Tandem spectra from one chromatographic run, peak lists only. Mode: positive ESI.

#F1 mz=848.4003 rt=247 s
strong (>30%): 129.1023 226.1174 306.1434 341.1813 434.2006 663.8154 664.3161 848.3947
medium (5-30%): 115.0868 120.0778 145.0965 171.0749 181.0981 189.0863 209.0929 217.1305 323.1727 342.1785 526.7374 678.2994 678.8166 783.8702

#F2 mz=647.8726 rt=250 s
strong (>30%): 263.1386 360.1911
medium (5-30%): 129.1019 133.0867 166.0879 169.1330 183.1507 197.1297 211.1438 212.1011 213.0890 230.1113 264.1433 296.1949 312.1911 313.1516 361.1932 362.1973 440.2476 523.2892 535.7583 541.2953

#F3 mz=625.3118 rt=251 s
strong (>30%): 622.0284 623.0300
medium (5-30%): 393.9705 477.9906 540.0054 558.0134
weak (<5%): 129.1017 130.0482 262.1062 266.1125 331.9523 351.2010 351.9584 352.2082 413.9753 415.9695 455.9867 457.9837 475.9905 478.9856 541.0096 559.0157

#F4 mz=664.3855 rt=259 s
strong (>30%): 86.0944 136.0733 156.1220 171.1126 173.1291 185.1636 189.0852 189.1224 201.1237 226.1192 263.1428 357.2075 470.2962 622.0234
medium (5-30%): 171.0763 241.1302 257.1607 280.1662 300.1229 310.1091 345.1687 400.2188

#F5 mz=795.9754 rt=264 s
strong (>30%): 169.1330 183.1495 197.1276 199.1074 209.0929 211.1446 227.1026 231.1705 280.1665 281.1678 308.1599 324.2279 326.1719 393.2504 421.2443 439.2490 441.3052 795.9710
medium (5-30%): 86.0971 478.2643 566.3132 615.3413

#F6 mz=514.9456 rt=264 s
strong (>30%): 98.0599 126.0545 129.1013 183.1498 211.1437 263.1355 429.7333 451.2426 451.7394
medium (5-30%): 120.0800 184.1509 312.1929 331.1690 344.1707 351.6809 382.1717 401.7173 429.2288 442.7343 466.2320 477.2540 478.2576

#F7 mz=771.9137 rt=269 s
strong (>30%): 86.0975 126.0537 129.1005 171.0749 183.1115 183.1501 201.1280 211.1434 243.1515 407.2005 609.7434 644.8491 645.3243 668.3383 671.3531 693.3637 693.8619 715.3773 715.8696 749.9085 769.3462 771.9169

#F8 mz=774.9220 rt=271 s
strong (>30%): 173.1240 183.1504 189.0855 263.1381 297.1960 325.2268 774.9120
medium (5-30%): 86.0974 116.0727 120.0789 142.0667 197.1329 201.1303 244.1236 360.1866 374.1629 383.1800 560.3019 623.3161 667.3829 685.3743 693.3668

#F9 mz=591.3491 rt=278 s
strong (>30%): 278.1911
medium (5-30%): 191.0876 233.1355 234.1369 279.1930
weak (<5%): 84.0794 91.0520 105.0695 117.0675 120.0825 127.0757 129.0978 155.1119 179.0856 185.1459 201.1275 278.2323 311.0202 340.7517 432.6664 472.9227 501.2844

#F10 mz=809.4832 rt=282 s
strong (>30%): 473.2765 474.2773
medium (5-30%): 98.0592 120.0788 126.0568 169.1355 171.0748 195.1128 217.1359 245.1247 263.1380 279.1689 342.1831 343.1830 360.1906 376.2259 409.2478 475.2841 537.3050 650.3909 719.4469 751.4297

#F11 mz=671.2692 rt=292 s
strong (>30%): 671.2684
medium (5-30%): 84.0793 101.1042 110.0732 120.0799 129.1023 131.1209 150.0981 151.0543 159.0751 182.1319 186.0802 195.1116 227.1002 259.1777 265.1210 325.1871 333.1687 418.2008 592.2721 598.2316 622.3267

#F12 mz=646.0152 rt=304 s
strong (>30%): 129.1021 644.0098
medium (5-30%): 120.0852 149.0770 170.0513 239.1125 241.0747 245.0728 382.2622 390.8253 431.0718 444.8396 472.8233 475.6892 481.9662 487.2570 511.7849 514.0946 520.8234 532.8489 547.2968 613.0073

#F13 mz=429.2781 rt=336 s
strong (>30%): 133.0658 429.2799
medium (5-30%): 84.0782 86.0935 107.0871 127.0870 129.1007 134.0994 152.1476 159.1196 214.1657 215.1407 272.9396 273.1781 275.2100 284.9969 285.8802 289.1059 328.8832 375.8338 387.2334 415.2795

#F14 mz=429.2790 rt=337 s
strong (>30%): 429.2796
medium (5-30%): 84.0800 129.1018 133.0671 154.0769 159.0894 187.1422 201.1191 215.8855 218.9192 229.0399 286.0852 286.7244 289.0991 298.1599 308.9973 325.1731 329.8937 368.8845 373.0026 387.2329 388.2359

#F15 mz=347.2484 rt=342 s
strong (>30%): 105.0703 347.2463
medium (5-30%): 106.0753 107.0768 158.9290 177.0407 190.0168 194.9064 204.9488 205.0086 207.0831 215.8855 243.1874 249.0474 262.9113 270.9124 273.9080 296.8844 304.1037 305.8899 310.9258 345.2011

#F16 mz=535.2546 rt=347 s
strong (>30%): 263.0810 281.0924 291.0759 309.0870 376.1645
medium (5-30%): 93.0461 118.0906 129.1044 131.0870 262.9122 264.0873 265.0905 278.1620 282.0959 299.1861 307.1586 310.0924 377.1703 378.0049 381.3535 412.8323 444.3351

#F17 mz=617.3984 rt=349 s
strong (>30%): 393.9692 475.9905 540.0056 558.0131
medium (5-30%): 159.0253 177.0302 189.1629 215.1805 285.2286 290.0079 319.1079 329.9599 351.9504 366.8586 402.4612 415.9731 423.3575 437.1993 438.1964 449.5167 477.9911 532.2550

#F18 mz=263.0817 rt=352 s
strong (>30%): 167.0609 185.0716
medium (5-30%): 140.0496 168.0636 186.0737
weak (<5%): 56.9151 114.0302 116.9311 119.9884 126.0649 131.0071 141.0536 166.0493 168.1720 169.0739 187.0780 195.0569 196.0576 213.0662 219.0957 231.9312 263.0820

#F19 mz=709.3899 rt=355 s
strong (>30%): 120.0820 129.1038 216.1382 289.0848 360.1240
medium (5-30%): 101.0703 102.0563 114.1023 165.9366 198.1195 212.1406 237.1340 349.1922 424.1974 438.1962 456.2881 459.1967 487.9069 505.3342 603.3701 604.3600 691.0016

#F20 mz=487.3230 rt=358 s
strong (>30%): 487.3192
medium (5-30%): 105.0692 126.1273 134.1131 173.1344 175.0466 194.8397 262.9132 282.9532 296.7404 304.0029 320.1061 327.8707 341.3097 353.2131 353.9481 363.9284 368.3790 370.8326 384.8550 394.1808 399.3640

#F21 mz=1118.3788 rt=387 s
strong (>30%): 497.3584 644.0114
medium (5-30%): 84.0818 104.0499 148.0594 171.1107 198.0943 207.1088 250.0900 302.1560 303.1649 353.1783 374.1169 466.2545 498.3595 499.3665 515.3735 550.3026 568.2827 585.2856 645.0176 852.5540

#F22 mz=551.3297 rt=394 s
strong (>30%): 551.3270
medium (5-30%): 90.0634 133.0908 165.1027 171.0690 171.1210 271.9734 273.2091 296.9117 314.9804 327.1944 350.2441 410.8391 435.2242 451.2184 481.4470 508.2704 514.0856 523.2803 533.2732 548.8186 549.8017

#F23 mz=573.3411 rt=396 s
strong (>30%): 573.3403
medium (5-30%): 87.0423 95.0684 111.0356 121.0634 132.0834 156.0699 171.0676 183.0770 252.1407 287.1418 300.1265 359.8758 375.8875 380.3175 381.3182 386.8778 393.2065 419.7473 419.8311 570.3198 570.9536

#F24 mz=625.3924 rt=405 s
strong (>30%): 622.0286 623.0311
medium (5-30%): 393.9709 455.9875 475.9919 477.9898 540.0060 558.0154 625.3901
weak (<5%): 247.9315 269.9366 289.9467 291.9409 331.9574 351.9571 352.9579 391.9732 413.9765 415.9733 476.9912 478.9879 541.0119

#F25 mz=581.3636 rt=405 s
strong (>30%): 581.3641
medium (5-30%): 135.0773 141.0521 142.9472 143.1207 212.0849 227.1216 235.1881 246.2944 251.0846 313.1557 323.1582 328.9193 372.3389 411.4964 444.9929 447.3108 447.8343 496.1307 543.3281 551.6682 556.9804

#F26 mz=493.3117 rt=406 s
strong (>30%): 197.0396 241.0629 493.3137
medium (5-30%): 178.1012 184.0074 185.0358 199.0323 199.0580 205.0834 211.0526 213.0692 215.0761 223.0573 233.0710 233.1940 233.2440 242.0617 243.0588 286.8794 319.2428 473.2516 475.2484

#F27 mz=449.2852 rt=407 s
strong (>30%): 449.2853
medium (5-30%): 116.0686 121.0844 156.0799 158.0781 161.1194 217.0702 227.0916 262.0278 271.9409 316.8816 327.1766 341.2218 355.2324 359.2678 371.3729 393.0413 399.3565 402.1563 410.6822 421.1743 437.1942

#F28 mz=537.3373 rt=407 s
strong (>30%): 537.3401
medium (5-30%): 86.0972 107.0480 113.0938 116.0301 120.0146 130.0852 147.0790 159.1346 159.9155 164.0852 168.0715 179.1445 199.0721 199.0945 218.0994 246.9937 251.0834 407.8309 471.8602 484.7593 514.3564

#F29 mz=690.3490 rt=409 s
strong (>30%): 639.8873 690.3503
medium (5-30%): 121.0644 135.0750 207.1576 309.1687 342.2068 435.2219 495.2545 596.6353 622.0264 630.8604 639.3773 640.3862 641.3894 643.8934 643.9943 687.3432 688.0103 688.3481 688.6925 688.8305

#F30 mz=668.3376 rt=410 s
strong (>30%): 617.3718 617.8657 668.3398
medium (5-30%): 133.0848 149.0335 199.0973 218.1230 233.0689 236.0639 247.2011 419.2144 504.2982 576.3057 603.6480 618.3640 622.0226 626.9712 639.3747 639.7109 640.0423 665.8216 666.3230

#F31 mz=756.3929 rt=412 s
strong (>30%): 136.0637 705.4138 705.9212 706.4179 756.3909
medium (5-30%): 80.9470 113.0600 121.0647 129.0646 133.0851 144.0760 202.1241 210.1121 348.9323 462.2711 533.5122 600.8329 700.2978 706.9142 713.4210 718.4155 753.4177

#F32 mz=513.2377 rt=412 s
strong (>30%): 513.2352
medium (5-30%): 80.0552 89.0630 104.1067 144.0807 145.0177 147.0669 157.0799 177.1111 233.1911 304.2216 317.2461 339.1646 353.3801 364.2321 403.7902 407.2100 434.0075 463.7782 478.1988 495.2652 511.3259

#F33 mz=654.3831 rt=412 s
strong (>30%): 654.3822
medium (5-30%): 89.0604 102.0658 121.0665 133.0856 144.0793 177.1152 181.0252 193.9916 210.1160 247.2029 291.2299 363.1729 396.3151 407.2049 495.2529 610.3488 611.0090 617.3679 625.3582 625.6655 652.3759

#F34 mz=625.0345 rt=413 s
strong (>30%): 622.0287 623.0297
medium (5-30%): 393.9704 477.9868 540.0068 541.0063 558.0167 625.0300
weak (<5%): 125.9899 133.0867 289.9443 290.9281 291.2292 331.9521 373.9608 413.9738 415.9725 455.9861 457.9770 475.9960 559.0170 580.6606

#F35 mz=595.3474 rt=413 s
strong (>30%): 595.3452
medium (5-30%): 133.0853 247.2059 271.1465 407.2006 408.2065 551.3128 565.9993 593.3499 593.6744
weak (<5%): 121.0643 144.0733 174.0752 177.1138 218.1042 232.1333 419.2157 451.2265 463.2474 507.2778 508.2814 570.9490

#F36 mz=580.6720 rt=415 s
strong (>30%): 580.6704
medium (5-30%): 133.0847 407.2027 451.2295 578.6673 578.9979
weak (<5%): 89.0591 102.0702 121.0643 124.0784 144.0781 147.0813 199.0977 247.2070 271.1537 287.1510 291.2320 363.1787 375.1974 441.2308 452.2312 495.2563

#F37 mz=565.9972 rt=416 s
strong (>30%): 565.9957
medium (5-30%): 121.0639 133.0853 177.1120 247.2053 407.2052 451.2318 563.9874 564.3248
weak (<5%): 144.0746 147.0819 160.0442 166.0905 227.1305 233.0693 287.1467 331.1703 363.1761 408.2127 495.2548 521.9655 522.6353

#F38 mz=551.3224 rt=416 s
strong (>30%): 551.3198
medium (5-30%): 121.0649 133.0858 247.2064 407.2014 451.2327 495.2558 549.3132 549.6479
weak (<5%): 89.0619 102.0675 144.0769 155.0671 177.1106 183.1001 207.0534 227.1275 271.1529 363.1770 375.1931 419.2250 507.2867

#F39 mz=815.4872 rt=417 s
strong (>30%): 815.4869
weak (<5%): 89.0609 102.0693 121.0630 133.0868 144.0760 147.0809 165.0926 177.1142 188.1037 193.1232 210.1142 247.2054 248.2079 291.2315 407.2019 451.2269 496.2549 749.4478 749.9447 812.4653 812.9615

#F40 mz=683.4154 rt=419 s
strong (>30%): 683.4143
weak (<5%): 89.0606 102.0675 121.0670 133.0875 144.0765 147.0829 166.0926 177.1143 247.2073 248.2112 291.2342 407.2050 451.2328 617.3729 640.3688 680.4011 681.4021

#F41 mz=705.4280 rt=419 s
strong (>30%): 705.4272
weak (<5%): 89.0599 102.0679 121.0657 124.0798 133.0872 144.0766 149.0990 165.0925 177.1130 188.1037 199.0946 240.1355 247.2080 248.2150 291.2342 407.2067 495.2555 639.3836 639.8907 702.4217 703.4171

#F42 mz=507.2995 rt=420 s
strong (>30%): 507.3026
medium (5-30%): 102.0709 121.0667 133.0859 147.0782 158.9729 163.0252 174.0737 181.0362 185.0791 207.0528 243.1221 247.2096 277.0983 375.2436 407.2069 419.2244 451.2315 463.2554 471.2626 495.2636 505.2931

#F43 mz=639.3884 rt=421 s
strong (>30%): 639.3878
weak (<5%): 89.0599 102.0676 111.0420 121.0645 124.0839 133.0871 144.0773 155.0697 177.1144 221.1415 247.2068 248.2101 291.2342 301.1430 363.1777 365.1368 451.2348 573.3418 596.3350 636.3760 636.8778

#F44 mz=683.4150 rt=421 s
strong (>30%): 683.4149
weak (<5%): 89.0617 102.0690 121.0663 124.0814 133.0879 177.1140 188.1035 189.1010 243.1203 247.2100 271.1558 291.2359 407.2058 419.2276 451.2339 617.3693 617.8740 618.3986 625.8800 680.4061 680.9056

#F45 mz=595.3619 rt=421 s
strong (>30%): 595.3603
weak (<5%): 89.0590 121.0650 133.0896 144.0764 147.0851 177.1130 214.1206 227.1316 243.1216 247.2072 287.1511 291.2323 331.1760 407.2056 451.2315 495.2616 529.3185 529.8145 552.2964 592.3544 592.8500

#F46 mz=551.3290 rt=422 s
strong (>30%): 551.3290
weak (<5%): 89.0597 121.0657 133.0855 147.0800 149.0999 177.1136 188.1047 214.1165 247.2085 301.1375 363.1676 375.2015 391.1962 407.2128 419.2262 488.2605 495.2650 523.2708 548.8127 549.3248 549.6462

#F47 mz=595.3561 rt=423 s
strong (>30%): 595.3554
weak (<5%): 87.0423 89.0581 102.0674 121.0656 133.0832 135.0799 147.0793 170.0876 177.1112 199.0966 247.2059 271.1555 291.2287 301.1437 407.2050 408.2114 451.2299 529.3162 532.2842 552.2955 592.3531

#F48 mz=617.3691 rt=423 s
strong (>30%): 617.3681
medium (5-30%): 540.0062
weak (<5%): 121.0639 166.0975 177.1155 199.0932 247.2052 291.2293 331.1679 337.1047 339.2846 375.2001 407.2015 413.9800 475.9917 551.3297 551.8289 559.8157 614.3546 614.6948 614.8561 615.3475

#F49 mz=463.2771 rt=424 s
strong (>30%): 463.2778
medium (5-30%): 460.2659
weak (<5%): 91.0529 111.0400 112.0483 121.0640 142.0579 145.0164 153.0683 155.0673 156.0763 171.0609 186.0881 188.0668 199.0952 218.0994 233.0705 243.1194 331.1757 420.2224 460.7713 461.2726

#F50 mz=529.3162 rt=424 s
strong (>30%): 529.3158
medium (5-30%): 526.8083
weak (<5%): 121.0663 127.0384 135.0879 147.0784 199.0947 207.0517 233.0693 262.1404 263.0564 271.1469 301.1411 331.1684 353.1858 451.2293 464.2692 466.2509 495.2520 523.2673 526.3063 527.0129

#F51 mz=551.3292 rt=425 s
strong (>30%): 551.3292
weak (<5%): 89.0574 121.0663 133.0861 139.0758 145.0129 145.1014 171.0590 207.0555 207.1231 283.1674 335.1969 375.2087 451.2304 485.2867 488.2595 493.2698 504.7846 507.2785 548.3314 548.8171 549.3152

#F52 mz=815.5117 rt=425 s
strong (>30%): 815.5120
weak (<5%): 815.9958

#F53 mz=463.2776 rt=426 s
strong (>30%): 463.2775
medium (5-30%): 93.0710 121.0644 133.0830 171.0633 171.0925 188.0641 199.0955 200.1012 243.1218 251.0801 271.1579 287.1465 451.2322 460.7629
weak (<5%): 107.0521 127.0384 207.0514 218.0715 259.1076 375.1954 407.2145

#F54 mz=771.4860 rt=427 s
strong (>30%): 771.4861
weak (<5%): 685.3840

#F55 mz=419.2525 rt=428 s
strong (>30%): 86.0946 120.0806 121.0600 129.1017 130.1013 136.0755 138.0928 149.0067 165.0540 171.0650 182.0854 197.1246 197.1664 215.0925 215.1393 230.1525 233.1651 243.1346 275.2050 313.2094 339.2194 375.2382

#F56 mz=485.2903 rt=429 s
strong (>30%): 485.2907
medium (5-30%): 89.0626 91.0510 98.0632 120.0472 133.0822 135.0796 146.0945 163.1088 163.1520 201.0684 202.0760 215.1414 281.8510 290.1107 322.9009 331.1909 375.2003 398.8560 422.2153 464.8776 482.2695

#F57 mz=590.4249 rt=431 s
strong (>30%): 89.0557 93.0672 101.9737 121.0649 133.0856 149.0952 165.0892 177.1133 191.1464 221.1453 247.2065 248.2073 291.2320 292.2315 301.1412 302.1587 335.2641 363.2276 529.3029 570.9922 573.4269 587.4062

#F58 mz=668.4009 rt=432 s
strong (>30%): 668.4009
medium (5-30%): 89.0622 133.0889 144.0792 153.0794 154.0698 155.0658 235.1302 265.2491 345.2403 346.2407 355.2100 357.2340 371.2695 375.3215 391.1952 449.7442 588.3367 611.3306 619.3486 642.3708 666.3301

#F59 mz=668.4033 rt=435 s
strong (>30%): 345.2343 668.4006
medium (5-30%): 80.0535 80.9703 133.0858 166.0519 166.0955 185.0758 185.1515 218.9458 228.1084 240.9391 275.0707 299.1929 306.2430 327.2458 343.2185 346.2350 408.2125 508.0327 508.7902 639.0498

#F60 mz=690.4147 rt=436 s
strong (>30%): 690.4135
medium (5-30%): 101.9898 121.0644 147.1117 158.0806 173.1348 214.1192 228.1264 263.1489 273.2341 337.1774 355.2087 376.2465 427.2299 451.2253 459.9447 533.3563 555.2507 597.1355 647.3669 687.4019 688.3707

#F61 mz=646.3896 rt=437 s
strong (>30%): 345.2405 644.0120 646.3905
medium (5-30%): 124.0752 124.0907 139.0688 147.0887 229.0912 278.9052 309.1548 321.2381 325.1770 343.2239 344.2197 367.2623 368.2710 397.2261 398.8999 419.2266 448.3373 546.7440 602.4422

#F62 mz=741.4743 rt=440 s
strong (>30%): 741.4722
weak (<5%): 112.0498 127.0737 191.1147 195.0121 201.0827 255.1456 273.1520 326.1565 344.2362 362.8490 405.1739 419.2390 441.8662 496.3258 508.2121 516.2611 520.2073 637.1369 638.8642 669.7740 680.5178

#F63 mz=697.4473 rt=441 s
strong (>30%): 697.4480
medium (5-30%): 694.4875
weak (<5%): 87.0443 106.0692 277.2214 299.1978 315.1678 318.9269 337.1801 344.2325 360.2484 380.9579 387.6882 443.0245 466.2377 495.2437 550.3107 586.4772 671.3698 693.4761 693.8374 695.0834

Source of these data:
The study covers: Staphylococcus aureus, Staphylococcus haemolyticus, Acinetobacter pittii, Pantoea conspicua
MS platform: maXis
Method: C18 reversed phase, positive mode, maXis Impact
Material: bacterial isolate extract
Extract: 50% methanol
Dataset: Metabolome vs Metagenome Project
MassIVE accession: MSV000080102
